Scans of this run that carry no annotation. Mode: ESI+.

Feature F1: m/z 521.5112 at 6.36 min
+++, >40% | 184.075 / 498.503 / 507.499 / 518.319
++, 10-40% | 125.001 / 184.044 / 185.078 / 265.076 / 281.086 / 315.157 / 387.837 / 395.478 / 398.323 / 440.676 / 456.813 / 508.007 / 516.517 / 519.321

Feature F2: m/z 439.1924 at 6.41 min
+++, >40% | 439.194
++, 10-40% | 437.193
+, <10% | 188.973 / 239.071 / 270.102 / 284.116 / 290.879 / 298.341 / 330.808 / 336.147 / 346.143 / 362.143 / 389.134 / 391.075 / 392.867 / 394.195 / 405.009 / 437.248

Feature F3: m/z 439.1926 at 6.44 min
+++, >40% | 439.196
++, 10-40% | 437.189
+, <10% | 179.071 / 262.903 / 293.911 / 308.911 / 315.126 / 335.859 / 347.141 / 349.920 / 372.882 / 375.345 / 389.180 / 395.864 / 396.894 / 409.158 / 417.170 / 437.439

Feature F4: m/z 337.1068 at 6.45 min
+++, >40% | 337.103
++, 10-40% | 140.068 / 197.046 / 236.874 / 261.096 / 318.879 / 319.285 / 324.090
+, <10% | 154.094 / 244.111 / 247.201 / 259.063 / 264.068 / 290.894 / 294.917 / 310.963 / 331.216 / 335.210

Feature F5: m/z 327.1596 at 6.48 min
+++, >40% | 327.163
++, 10-40% | 195.080 / 203.914 / 239.071 / 241.093 / 259.100 / 267.101 / 271.087 / 272.106 / 282.044 / 283.987 / 285.121 / 296.028 / 297.117 / 298.122 / 306.936 / 314.106 / 325.231

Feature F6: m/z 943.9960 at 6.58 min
+++, >40% | 943.996
++, 10-40% | 636.298 / 637.007
+, <10% | 163.147 / 176.026 / 238.963 / 281.070 / 443.944 / 558.775 / 615.065 / 689.567 / 693.162 / 704.384 / 728.761 / 736.659 / 835.074 / 896.248 / 942.374

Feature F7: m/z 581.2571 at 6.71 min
+++, >40% | 581.254
++, 10-40% | 277.135 / 355.145 / 416.867 / 467.820 / 475.304 / 572.012
+, <10% | 207.120 / 210.075 / 321.146 / 406.746 / 414.929 / 449.237 / 490.799 / 505.025 / 518.437 / 549.975 / 561.288

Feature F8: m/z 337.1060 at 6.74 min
+++, >40% | 337.105
++, 10-40% | 298.918 / 308.909 / 335.127
+, <10% | 110.989 / 155.036 / 230.925 / 258.896 / 266.863 / 269.921 / 294.821 / 296.089 / 300.090 / 308.880 / 312.922 / 314.883 / 320.910 / 334.030

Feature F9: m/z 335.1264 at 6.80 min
+++, >40% | 333.177 / 335.129
++, 10-40% | 112.923 / 149.064 / 183.084 / 234.098 / 239.096 / 239.932 / 253.939 / 286.888 / 292.063 / 294.940 / 303.936 / 306.048 / 306.122 / 308.928 / 309.839 / 320.917

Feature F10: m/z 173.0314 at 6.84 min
+++, >40% | 150.014
++, 10-40% | 132.007 / 133.025 / 161.036 / 170.047
+, <10% | 154.122 / 154.966 / 168.025

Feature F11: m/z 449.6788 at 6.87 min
+++, >40% | 449.678
++, 10-40% | 130.051 / 177.036 / 385.654
+, <10% | 84.042 / 189.130 / 252.101 / 331.049 / 332.935 / 352.094 / 381.656 / 390.847 / 412.156 / 418.164 / 420.186 / 434.159 / 442.156 / 446.847

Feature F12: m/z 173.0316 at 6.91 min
+++, >40% | 150.013
++, 10-40% | 104.005 / 122.006 / 122.019 / 124.025 / 132.005 / 140.032 / 153.073
+, <10% | 156.963 / 162.005

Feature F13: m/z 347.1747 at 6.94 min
+++, >40% | 347.173
++, 10-40% | 156.036
+, <10% | 121.034 / 131.004 / 191.022 / 203.915 / 214.069 / 237.066 / 251.909 / 267.898 / 275.157 / 288.891 / 313.277 / 317.064 / 324.037 / 326.069 / 345.169 / 345.238

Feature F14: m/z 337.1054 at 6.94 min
+++, >40% | 337.105
++, 10-40% | 81.961 / 206.064 / 226.997 / 270.959 / 284.062 / 303.049 / 319.227 / 324.117 / 325.016 / 326.965
+, <10% | 81.069 / 290.892 / 308.903 / 321.879 / 331.187 / 331.883 / 335.211

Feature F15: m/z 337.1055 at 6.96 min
+++, >40% | 337.106
+, <10% | 195.053 / 248.941 / 263.963 / 273.851 / 277.114 / 278.935 / 286.112 / 290.893 / 301.932 / 303.050 / 303.974 / 309.173 / 312.895 / 315.325 / 316.103 / 335.009 / 335.312

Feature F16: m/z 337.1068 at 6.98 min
+++, >40% | 337.104
++, 10-40% | 309.916 / 317.090
+, <10% | 92.947 / 98.979 / 118.000 / 133.061 / 184.911 / 233.028 / 248.010 / 249.098 / 257.887 / 267.319 / 308.924 / 313.130 / 313.209 / 326.907 / 335.188

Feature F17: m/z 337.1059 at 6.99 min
+++, >40% | 337.103
++, 10-40% | 197.950 / 314.055
+, <10% | 172.045 / 183.986 / 193.097 / 194.908 / 230.000 / 263.129 / 277.170 / 280.048 / 294.875 / 295.007 / 308.902 / 316.921 / 326.915 / 330.933 / 335.120

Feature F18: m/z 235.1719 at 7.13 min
+++, >40% | 96.997 / 99.989 / 100.995 / 169.937 / 179.086 / 179.109 / 190.150 / 193.944 / 203.938 / 207.973 / 211.984 / 215.926 / 219.143 / 230.937
++, 10-40% | 117.999 / 189.043 / 212.006

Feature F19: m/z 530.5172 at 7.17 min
+++, >40% | 528.217
++, 10-40% | 107.969 / 167.037 / 198.973 / 222.920 / 368.885 / 390.660 / 397.965 / 412.810 / 418.124 / 431.839 / 442.984 / 451.177 / 467.070 / 485.499 / 504.204 / 508.519 / 527.231

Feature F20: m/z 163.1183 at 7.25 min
+++, >40% | 163.118
++, 10-40% | 121.088 / 141.086 / 149.101 / 149.121
+, <10% | 81.069 / 89.993 / 96.995 / 106.034 / 106.063 / 119.153 / 128.000 / 134.107 / 134.989 / 135.086 / 141.012 / 148.077 / 150.121

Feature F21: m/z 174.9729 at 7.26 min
+++, >40% | 174.972
++, 10-40% | 133.972 / 134.060 / 152.034 / 160.104 / 161.990
+, <10% | 151.936 / 161.001 / 163.099

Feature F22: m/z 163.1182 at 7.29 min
+++, >40% | 163.119
++, 10-40% | 134.097 / 141.088
+, <10% | 106.068 / 119.074 / 124.975 / 129.072 / 133.090 / 133.975 / 142.091 / 142.988 / 149.102 / 149.120 / 151.018 / 155.105 / 158.986

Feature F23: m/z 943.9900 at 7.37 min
+++, >40% | 943.989
++, 10-40% | 210.064 / 213.017 / 352.025 / 371.840 / 462.935 / 526.205 / 533.277 / 575.253 / 597.718 / 637.738 / 654.441 / 668.856 / 700.534 / 734.672 / 759.691 / 851.345 / 941.638

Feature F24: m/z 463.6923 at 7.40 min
+++, >40% | 130.051 / 463.694
++, 10-40% | 76.041 / 84.047 / 177.033 / 190.808 / 243.052 / 257.120 / 335.252 / 426.683 / 459.221
+, <10% | 155.077 / 173.136 / 231.041 / 253.107 / 285.098 / 403.176 / 460.221

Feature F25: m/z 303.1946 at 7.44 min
+++, >40% | 303.191
++, 10-40% | 143.023 / 175.150 / 211.116 / 246.976 / 253.092 / 266.943 / 268.006 / 268.876 / 268.929 / 269.919 / 275.908 / 299.910
+, <10% | 113.060 / 228.947 / 247.035 / 262.951 / 284.023

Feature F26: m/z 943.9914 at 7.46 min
+++, >40% | 943.986
++, 10-40% | 204.132 / 259.100 / 273.119 / 273.866 / 396.092 / 504.164 / 540.861 / 589.064 / 622.737 / 628.195 / 631.764 / 636.637 / 717.675 / 736.715 / 886.098 / 900.982 / 940.472

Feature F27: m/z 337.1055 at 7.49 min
+++, >40% | 337.101
++, 10-40% | 313.326 / 315.067
+, <10% | 150.891 / 168.903 / 229.087 / 242.919 / 246.864 / 271.057 / 291.154 / 296.921 / 311.916 / 327.925 / 330.922 / 332.923

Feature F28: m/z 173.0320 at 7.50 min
+++, >40% | 150.016
++, 10-40% | 131.924 / 152.030 / 170.045
+, <10% | 84.962 / 122.021 / 129.012 / 148.018 / 149.023 / 149.939 / 151.019 / 160.992 / 173.032

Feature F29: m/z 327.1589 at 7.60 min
+++, >40% | 327.163
++, 10-40% | 149.004 / 183.080 / 197.103 / 239.071 / 241.052 / 255.066 / 271.092 / 278.926 / 279.290 / 291.918 / 294.040 / 297.117
+, <10% | 213.036 / 257.064 / 260.914 / 298.111 / 301.014

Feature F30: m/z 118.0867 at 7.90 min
+++, >40% | 118.087
++, 10-40% | 115.056

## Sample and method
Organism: Citrus sinensis
Acquired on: maXis 4G
Preparation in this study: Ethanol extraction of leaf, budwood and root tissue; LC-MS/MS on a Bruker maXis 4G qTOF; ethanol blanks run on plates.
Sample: extract: ethanol; setting: orchard grove; strain: Hamlin scion; genotype: rootstock Swingle; disease rating: 1; material: Leaf
Dataset: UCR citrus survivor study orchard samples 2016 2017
